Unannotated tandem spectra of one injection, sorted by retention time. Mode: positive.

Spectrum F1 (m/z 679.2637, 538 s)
mass	norm. int.
87.0455	3
108.0851	6
115.0764	4
117.0920	4
175.1356	6
337.1108	50
338.1144	9
339.1188	3
365.1425	100
366.1460	24

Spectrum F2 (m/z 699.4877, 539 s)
mass	norm. int.
117.0916	1
175.1381	1
233.1793	1
313.2049	1
337.1134	1
389.2530	2
505.3495	1
563.3868	1
679.4708	1
699.4875	100

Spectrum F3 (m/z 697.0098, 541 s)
mass	norm. int.
117.0921	91
157.1022	82
186.1265	79
337.1039	57
384.3298	53
389.2542	84
447.2944	100
505.3454	80
563.3920	77
621.4360	55

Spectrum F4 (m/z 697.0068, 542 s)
mass	norm. int.
117.0916	9
157.1047	10
337.1179	10
355.3075	18
384.3330	100
389.2546	11
401.3609	53
447.2979	14
505.3420	12
665.6069	35

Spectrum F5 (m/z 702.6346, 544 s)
mass	norm. int.
365.1428	11
384.3330	67
385.3345	16
401.3595	34
665.6113	19
698.9794	17
699.4857	100
699.9867	67
700.4901	34
700.9916	11

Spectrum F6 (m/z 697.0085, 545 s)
mass	norm. int.
117.0919	9
337.1064	11
355.3056	11
384.3329	100
401.3589	49
447.2939	13
563.3887	9
621.4288	11
665.6088	30
695.4555	9

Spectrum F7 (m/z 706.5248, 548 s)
mass	norm. int.
87.0440	8
108.0853	12
117.0909	13
157.1256	10
175.1363	14
365.1433	100
366.1451	32
401.2913	8
703.5379	9
703.6418	11

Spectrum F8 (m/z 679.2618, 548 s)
mass	norm. int.
337.1109	44
338.1144	9
364.3630	2
365.1425	100
366.1458	20
381.3886	12
645.6413	13
646.6393	4
677.4058	2
677.4505	3

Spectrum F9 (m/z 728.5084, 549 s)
mass	norm. int.
175.1344	2
505.3413	2
563.3898	1
725.5063	11
725.6182	1
725.8358	15
726.1742	13
726.5056	6
726.8430	2
728.5084	100

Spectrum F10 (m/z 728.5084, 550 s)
mass	norm. int.
117.0926	2
447.2970	2
505.3412	2
563.3813	2
725.5047	8
725.8400	9
726.1765	6
726.5108	4
726.8392	2
728.5079	100

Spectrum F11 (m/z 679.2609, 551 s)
mass	norm. int.
337.1100	48
338.1136	11
365.1430	100
366.1456	28
367.1480	4
381.3915	13
382.3960	3
645.6389	9
646.6450	3
677.4695	3

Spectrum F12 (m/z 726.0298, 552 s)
mass	norm. int.
117.0922	52
157.1053	37
186.1249	41
337.1100	52
389.2571	46
563.3859	45
621.4284	39
723.4055	37
723.4927	100
724.4842	76

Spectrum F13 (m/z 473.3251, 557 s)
mass	norm. int.
249.0714	19
250.0786	4
251.0498	5
305.1339	48
306.1458	10
361.1971	100
362.2029	22
363.1773	6
417.2601	15
418.2642	10

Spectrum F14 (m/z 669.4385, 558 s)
mass	norm. int.
87.0479	5
325.2029	6
365.1425	17
646.4383	14
646.9296	7
666.4472	21
667.4166	28
669.4388	100

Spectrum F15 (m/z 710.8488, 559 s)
mass	norm. int.
87.0435	12
99.0813	15
115.0760	14
117.0873	13
175.1384	18
233.1767	15
337.1088	19
365.1407	100
366.1448	26
447.2995	14

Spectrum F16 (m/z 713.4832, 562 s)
mass	norm. int.
115.0758	8
157.1232	9
233.1801	7
337.1140	11
505.3432	9
621.4232	7
679.4619	10
710.4716	11
711.4458	8
713.4822	100

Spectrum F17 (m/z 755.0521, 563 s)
mass	norm. int.
117.0926	23
157.1057	22
175.1366	24
186.1253	35
389.2608	31
447.3014	36
505.3426	34
563.3871	25
621.4247	21
753.5015	100

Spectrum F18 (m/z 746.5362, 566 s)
mass	norm. int.
115.0767	86
117.0914	79
175.1360	67
233.1795	45
389.2574	99
447.2993	100
505.3411	92
563.3860	72
621.4280	43
679.4713	66

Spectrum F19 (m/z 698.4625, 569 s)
mass	norm. int.
384.3325	18
401.3606	11
675.4535	4
698.4600	100

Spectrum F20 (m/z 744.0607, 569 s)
mass	norm. int.
115.0759	39
117.0916	20
175.1359	18
389.2570	23
447.2962	34
505.3425	24
563.3835	20
621.4278	16
679.4694	17
742.5046	100

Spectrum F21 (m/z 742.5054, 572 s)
mass	norm. int.
115.0764	7
173.1210	3
337.1112	4
389.2533	6
445.2795	4
447.2985	4
503.3335	4
621.4272	5
737.5053	4
742.5031	100

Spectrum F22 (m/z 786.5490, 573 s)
mass	norm. int.
175.1376	2
186.1226	2
215.1470	1
337.1071	1
447.2981	2
505.3452	2
563.3901	2
621.4211	2
679.4755	1
786.5479	100

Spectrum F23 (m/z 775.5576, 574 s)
mass	norm. int.
117.0922	85
175.1355	73
233.1780	41
389.2571	89
447.2998	100
505.3425	91
563.3849	94
621.4290	74
679.4642	64
737.5115	46

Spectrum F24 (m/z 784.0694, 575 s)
mass	norm. int.
115.0772	55
117.0913	83
175.1352	85
186.1265	69
337.1103	74
389.2576	87
447.3000	100
505.3450	71
621.4230	57
725.8394	54

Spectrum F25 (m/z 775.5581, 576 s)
mass	norm. int.
115.0764	50
117.0924	88
175.1356	51
389.2572	79
447.2992	100
505.3411	83
563.3846	78
621.4265	69
679.4701	48
737.5129	42

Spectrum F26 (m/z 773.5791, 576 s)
mass	norm. int.
115.0758	56
117.0909	65
157.1069	59
186.1260	50
389.2566	67
447.2999	100
505.3441	71
563.3830	76
621.4274	59
679.4684	59

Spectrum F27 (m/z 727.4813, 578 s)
mass	norm. int.
115.0761	7
117.0923	6
233.1776	6
389.2585	9
621.4261	6
704.4934	6
724.4804	7
725.4979	23
725.8372	41
727.4819	100

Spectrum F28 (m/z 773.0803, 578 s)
mass	norm. int.
115.0754	54
117.0913	53
175.1344	51
389.2563	66
447.2997	84
505.3428	100
563.3811	63
621.4253	52
737.5125	48
771.5271	62

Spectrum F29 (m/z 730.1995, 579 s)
mass	norm. int.
108.0833	7
117.0875	6
137.1079	8
157.1231	7
166.1282	10
175.1344	13
233.1819	6
727.4770	95
727.9818	100
728.4858	31

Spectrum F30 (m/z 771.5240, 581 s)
mass	norm. int.
117.0926	17
175.1331	11
233.1756	11
389.2576	18
447.2978	18
505.3419	9
563.3860	12
621.4301	20
679.4664	13
771.5243	100

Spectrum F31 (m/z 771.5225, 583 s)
mass	norm. int.
115.0762	9
117.0931	11
186.1225	7
389.2579	11
447.3000	7
561.3701	9
563.3812	13
621.4244	12
679.4650	9
771.5258	100

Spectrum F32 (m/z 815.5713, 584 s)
mass	norm. int.
117.0960	3
157.1257	3
337.1055	4
389.2551	2
467.3180	2
815.5665	100

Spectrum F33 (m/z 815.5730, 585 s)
mass	norm. int.
115.0771	2
117.0930	2
157.1168	2
175.1334	2
337.1077	2
563.3815	2
621.4249	2
679.4609	2
737.5061	2
815.5686	100

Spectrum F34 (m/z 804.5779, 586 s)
mass	norm. int.
117.0908	54
175.1350	49
186.1269	41
389.2557	79
447.2996	82
505.3405	100
563.3829	71
621.4235	77
679.4648	63
737.5096	63

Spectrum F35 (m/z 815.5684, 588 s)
mass	norm. int.
175.1364	1
186.1264	1
233.1777	1
337.1065	2
389.2560	2
447.3004	2
505.3376	1
563.3774	2
737.5178	1
815.5688	100

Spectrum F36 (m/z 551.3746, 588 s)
mass	norm. int.
174.0717	14
203.0932	14
207.0190	7
232.1162	5
261.1391	7
365.1423	5
481.2231	6
551.3740	100

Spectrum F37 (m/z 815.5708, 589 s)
mass	norm. int.
117.0916	2
337.1087	2
389.2549	2
447.2964	1
505.3391	3
563.3800	2
621.4194	1
679.4695	1
795.5543	1
815.5677	100

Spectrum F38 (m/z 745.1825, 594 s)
mass	norm. int.
99.0801	5
438.7996	6
467.3118	6
467.8158	5
505.3369	4
745.1838	100

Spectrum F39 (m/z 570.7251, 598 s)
mass	norm. int.
174.0738	9
232.1135	6
249.0625	4
261.1335	5
365.1515	4
565.5099	5
570.7257	100

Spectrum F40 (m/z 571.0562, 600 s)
mass	norm. int.
174.0741	7
247.0507	3
337.1036	5
571.0594	100

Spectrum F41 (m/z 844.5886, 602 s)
mass	norm. int.
117.0901	2
157.1253	1
175.1333	1
186.1280	1
389.2567	2
563.3861	1
621.4232	1
679.4812	2
737.5165	1
844.5884	100

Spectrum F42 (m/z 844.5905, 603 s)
mass	norm. int.
273.1971	2
389.2399	2
447.2935	2
505.3370	2
506.3579	2
563.3859	2
564.3812	1
621.4296	2
679.4712	2
844.5917	100

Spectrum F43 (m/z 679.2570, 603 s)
mass	norm. int.
190.9016	3
288.8795	3
337.1099	51
338.1122	9
365.1411	100
366.1448	20
677.4180	8

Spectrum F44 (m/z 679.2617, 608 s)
mass	norm. int.
337.1080	49
338.1126	12
339.1130	3
365.1402	100
366.1437	28
367.1458	4
677.4165	7

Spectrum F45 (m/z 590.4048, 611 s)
mass	norm. int.
155.0820	2
174.0730	2
204.0928	2
232.1181	3
233.1089	2
249.0730	2
447.3010	2
563.3856	2
587.5594	2
590.4046	100

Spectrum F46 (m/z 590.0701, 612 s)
mass	norm. int.
155.0785	2
174.0740	4
175.0728	2
232.1105	2
261.1344	2
447.2989	2
505.3398	2
540.2666	2
563.3768	2
590.0689	100

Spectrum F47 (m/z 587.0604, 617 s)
mass	norm. int.
155.0731	51
174.0755	100
203.0926	80
232.1229	48
380.7459	52
558.0193	69

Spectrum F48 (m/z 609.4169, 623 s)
mass	norm. int.
155.0775	3
174.0741	2
232.1160	4
262.1445	2
380.2536	2
389.2555	2
447.3040	2
505.3397	2
563.3858	2
609.4163	100

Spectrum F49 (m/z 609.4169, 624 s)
mass	norm. int.
174.0737	3
232.1163	3
365.1482	1
389.2404	2
409.2715	1
423.1945	2
447.2945	1
448.3020	1
563.3754	2
609.4158	100

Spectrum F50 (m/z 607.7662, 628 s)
mass	norm. int.
117.0918	73
174.0730	73
203.0943	92
232.1158	98
261.1344	60
290.1578	45
389.2581	60
447.2939	100
505.3398	46
563.3838	55

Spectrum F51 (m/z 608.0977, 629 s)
mass	norm. int.
203.0927	100
233.1174	55
262.1363	55
291.1550	58
357.2084	65
389.2487	76
447.3028	81
505.3384	71
563.3901	59
605.4352	76

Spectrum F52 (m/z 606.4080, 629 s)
mass	norm. int.
117.0895	57
175.1367	67
389.2540	100
409.7710	58
438.2932	56
438.7978	68
447.2892	69
467.8222	53
505.3372	51
563.3762	72

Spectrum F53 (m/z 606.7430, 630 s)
mass	norm. int.
117.0922	73
155.0802	72
174.0729	83
175.0718	62
389.2530	90
409.2639	56
447.2989	100
496.3406	59
505.3368	71
563.3800	86

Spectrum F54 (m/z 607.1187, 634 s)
mass	norm. int.
87.0431	24
99.0784	28
115.0741	26
117.0913	100
157.1213	28
175.1355	23
232.1142	26

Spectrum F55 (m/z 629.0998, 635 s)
mass	norm. int.
117.0894	3
233.1783	2
371.2469	2
380.2467	2
389.2545	3
409.2711	2
438.2965	2
447.2938	3
563.3727	2
629.0970	100

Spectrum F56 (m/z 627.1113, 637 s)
mass	norm. int.
203.0944	13
232.1152	16
389.2536	16
409.2708	13
447.2999	14
467.3139	12
563.3794	13
623.0367	14
624.0378	100
625.0396	19

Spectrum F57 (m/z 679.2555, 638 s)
mass	norm. int.
270.8748	4
288.8855	4
337.1073	53
338.1144	8
365.1393	100
366.1462	14
629.1063	3
677.4238	7

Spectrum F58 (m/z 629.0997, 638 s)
mass	norm. int.
380.2473	2
389.2526	2
409.2679	1
438.2893	1
447.2932	2
467.3067	1
505.3424	3
563.3781	1
621.4290	2
629.0978	100

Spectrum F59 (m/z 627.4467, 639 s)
mass	norm. int.
174.0748	21
203.0918	30
232.1177	20
409.2743	19
438.2910	17
505.3365	22
621.4276	22
624.0380	100
624.3839	20
625.0443	23

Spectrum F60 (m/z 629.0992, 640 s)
mass	norm. int.
117.0912	2
174.0757	2
261.1362	2
389.2532	2
409.2737	1
447.2993	3
467.3153	2
505.3408	2
621.4213	3
629.0971	100

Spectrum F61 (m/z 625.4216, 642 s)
mass	norm. int.
393.9704	3
413.9811	2
455.9897	2
475.9974	2
477.9923	4
540.0104	11
541.0089	2
558.0193	3
622.0330	100
623.0355	23

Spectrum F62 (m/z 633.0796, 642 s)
mass	norm. int.
252.8593	5
286.8859	12
389.2514	6
505.3449	5
621.4302	5
629.0948	9
629.4325	100
629.7664	97
630.1031	30
630.4393	18

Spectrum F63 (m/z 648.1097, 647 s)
mass	norm. int.
186.1230	2
337.1065	42
338.1092	7
467.3035	2
554.3687	3
563.3951	3
648.1100	100

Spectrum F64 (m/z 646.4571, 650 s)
mass	norm. int.
117.0916	54
232.1137	38
313.2012	59
337.1073	100
409.2673	47
438.2901	67
447.2963	49
505.3430	47
563.3766	42
621.4213	48

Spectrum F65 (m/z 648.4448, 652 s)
mass	norm. int.
337.1083	16
338.1136	2
389.2523	2
409.2714	3
447.2952	3
467.3110	2
496.3311	2
505.3410	2
621.4312	3
648.4449	100

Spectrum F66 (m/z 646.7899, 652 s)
mass	norm. int.
117.0908	24
337.1089	100
389.2526	42
438.2917	29
447.2997	45
467.3144	35
496.3395	30
505.3381	30
563.3808	26
621.4210	36

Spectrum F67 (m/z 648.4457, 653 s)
mass	norm. int.
337.1075	14
338.1110	2
389.2540	2
409.2707	2
438.2876	2
447.2952	3
467.3152	2
505.3379	3
621.4227	4
648.4448	100

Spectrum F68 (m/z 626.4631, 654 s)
mass	norm. int.
115.0750	4
117.0924	5
175.1347	5
541.0145	11
559.0213	6
622.0309	3
623.0352	100
623.3824	10
624.0379	24
624.3870	5

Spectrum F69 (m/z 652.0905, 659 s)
mass	norm. int.
337.1076	37
338.1121	9
648.1073	5
648.4456	81
648.5367	2
648.7794	100
649.1129	56
649.4442	16
649.7763	7
650.1221	2

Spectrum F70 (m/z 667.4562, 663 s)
mass	norm. int.
117.0932	2
203.0958	2
351.2292	2
380.2471	2
389.2539	3
409.2698	4
438.2849	2
525.3450	3
554.3704	2
667.4577	100

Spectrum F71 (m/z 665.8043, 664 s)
mass	norm. int.
233.1780	89
409.2720	81
438.2828	100
447.2948	87
467.3119	73
496.3271	89
505.3340	94
525.3572	79
621.4214	73
663.4621	73

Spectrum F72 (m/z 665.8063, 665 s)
mass	norm. int.
174.0731	60
351.2252	85
389.2542	68
438.2946	100
438.7914	63
447.3021	79
467.3147	69
505.3446	79
563.3803	93
663.4691	61

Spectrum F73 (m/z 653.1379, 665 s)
mass	norm. int.
108.0845	16
117.0915	7
137.1085	10
166.1289	9
233.1771	8
337.1074	100
338.1058	19
563.3824	6
621.4193	7
649.7778	7

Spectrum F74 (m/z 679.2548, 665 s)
mass	norm. int.
270.8723	5
290.8806	4
337.1065	39
338.1133	9
365.1387	100
366.1425	20
524.3452	2
677.4141	6

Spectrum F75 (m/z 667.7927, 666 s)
mass	norm. int.
313.2016	3
389.2503	3
409.2690	4
409.7708	2
438.2919	4
447.2962	3
467.3132	3
505.3383	3
563.3702	2
667.7922	100

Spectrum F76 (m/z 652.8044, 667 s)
mass	norm. int.
108.0842	12
115.0772	9
117.0895	12
137.1074	9
157.1057	7
175.1348	12
337.1069	100
338.1154	16
389.2549	7
505.3408	8

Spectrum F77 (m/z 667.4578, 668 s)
mass	norm. int.
389.2582	3
409.2675	3
438.2908	4
447.2980	4
467.3134	4
505.3348	4
525.3565	2
563.3815	2
621.4216	3
667.4574	100

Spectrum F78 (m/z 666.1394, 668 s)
mass	norm. int.
175.1341	56
389.2521	87
409.2697	89
409.7722	57
438.2902	100
447.2975	82
467.3161	51
505.3396	50
563.3811	67
621.4257	55

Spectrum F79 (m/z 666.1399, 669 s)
mass	norm. int.
380.2521	44
389.2540	77
409.2711	79
438.2883	70
447.2950	76
467.3098	100
496.3301	51
505.3368	66
563.3829	72
621.4193	55

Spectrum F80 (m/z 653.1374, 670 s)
mass	norm. int.
108.0860	27
115.0739	12
117.0920	22
157.1215	10
233.1761	12
337.1075	100
338.1104	22
447.3020	13
505.3364	10
563.3803	9

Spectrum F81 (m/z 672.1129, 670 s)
mass	norm. int.
174.0702	12
249.0593	8
286.8860	14
481.2309	13
621.4275	9
668.1243	24
668.4616	100
668.7962	75
669.1293	46
669.4500	13

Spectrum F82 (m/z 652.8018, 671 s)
mass	norm. int.
108.0852	15
115.0753	11
117.0910	10
166.1283	12
175.1340	11
337.1067	100
338.1103	26
389.2511	8
505.3389	10
563.3835	10

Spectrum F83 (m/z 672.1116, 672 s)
mass	norm. int.
174.0704	6
337.1044	7
505.3321	6
563.3743	8
668.1248	28
668.4591	100
668.7955	74
669.1306	34
669.4374	15
672.1080	8

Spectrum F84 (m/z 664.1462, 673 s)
mass	norm. int.
380.2486	55
380.7527	44
389.2547	65
409.2688	100
438.2913	80
447.2957	76
467.3106	87
505.3392	51
563.3762	52
621.4196	53

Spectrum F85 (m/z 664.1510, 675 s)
mass	norm. int.
380.2463	42
380.7525	45
389.2527	71
409.2729	65
438.2878	51
447.2968	100
467.3080	62
496.3326	52
505.3374	50
621.4207	53

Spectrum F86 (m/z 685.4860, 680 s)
mass	norm. int.
337.1083	100
371.2370	58
380.2398	61
409.2651	86
447.2991	74
496.3337	77
505.3345	72
563.3730	86
583.3967	63
679.4669	91

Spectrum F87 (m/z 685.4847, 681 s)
mass	norm. int.
174.0732	55
389.2578	100
409.2678	58
438.2864	75
447.2933	83
496.3293	87
505.3426	63
563.3770	60
621.4232	72
679.4604	63

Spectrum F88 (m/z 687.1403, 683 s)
mass	norm. int.
389.2544	3
409.2693	2
438.2906	3
447.2947	4
467.3088	4
496.3331	3
496.8352	3
621.4213	3
679.4667	2
687.1377	100

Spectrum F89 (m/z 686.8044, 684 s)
mass	norm. int.
380.2472	3
409.2729	4
409.7688	2
438.2919	4
447.2931	4
467.3094	4
496.3329	3
621.4202	3
679.4626	4
686.8043	100

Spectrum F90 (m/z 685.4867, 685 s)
mass	norm. int.
175.1355	54
380.2504	54
389.2578	60
409.2689	72
438.2916	93
447.2964	94
467.3120	59
505.3370	60
563.3817	63
679.4628	100

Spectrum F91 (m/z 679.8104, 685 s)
mass	norm. int.
337.1088	40
365.1375	100
366.1408	21
380.2458	14
389.2507	16
409.2681	29
438.2906	26
447.2943	21
467.3090	15
496.3303	14

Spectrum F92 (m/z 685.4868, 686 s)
mass	norm. int.
371.2383	59
380.2473	58
389.2525	52
409.2674	90
438.2900	85
447.2954	94
467.3134	70
496.3297	67
505.3366	100
679.4633	84

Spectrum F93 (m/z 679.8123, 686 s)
mass	norm. int.
337.1085	53
365.1384	100
366.1403	22
380.2469	23
389.2549	19
409.2699	24
438.2897	30
447.2953	26
467.3139	27
496.3363	19

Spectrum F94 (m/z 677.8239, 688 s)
mass	norm. int.
337.1056	51
365.1381	100
380.2444	18
389.2527	22
409.2680	35
438.2910	30
447.2924	19
467.3100	28
467.8092	22
505.3401	18

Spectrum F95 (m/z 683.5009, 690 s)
mass	norm. int.
366.1404	65
380.2457	67
389.2523	82
409.2679	91
438.2896	100
438.7915	80
447.2978	71
467.3097	79
496.3339	69
505.3381	70

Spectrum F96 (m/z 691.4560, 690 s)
mass	norm. int.
174.0746	5
249.0632	5
621.4172	5
687.1411	4
687.4709	22
687.8055	100
688.1425	69
688.4742	28
688.8049	10
691.4624	7

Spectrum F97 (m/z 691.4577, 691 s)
mass	norm. int.
174.0717	5
247.0481	4
249.0628	4
505.3308	4
621.4172	5
687.4758	18
687.8077	100
688.1429	54
688.4750	30
688.8192	7

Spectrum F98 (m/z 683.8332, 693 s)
mass	norm. int.
380.2488	46
389.2548	64
409.2722	69
438.2910	94
447.2944	61
467.3123	100
505.3362	51
563.3782	55
621.4222	55
679.4640	64

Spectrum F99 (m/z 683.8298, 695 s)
mass	norm. int.
380.2463	82
389.2534	91
438.2881	100
447.2935	82
467.3116	92
496.3302	79
505.3405	84
525.3465	72
621.4209	76
679.4653	79

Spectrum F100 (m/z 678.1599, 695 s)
mass	norm. int.
337.1079	57
365.1383	100
366.1405	24
389.2531	12
409.2697	16
438.2887	14
447.2936	10
467.3105	16
496.3296	14
525.3491	9

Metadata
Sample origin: Homo sapiens
Instrument: maXis
Preparation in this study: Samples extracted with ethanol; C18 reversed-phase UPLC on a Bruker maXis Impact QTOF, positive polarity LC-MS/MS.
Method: C18 RP-UPLC maXis Impact positive mode
Material: skin swab
Clinical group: healthy late preterm infant
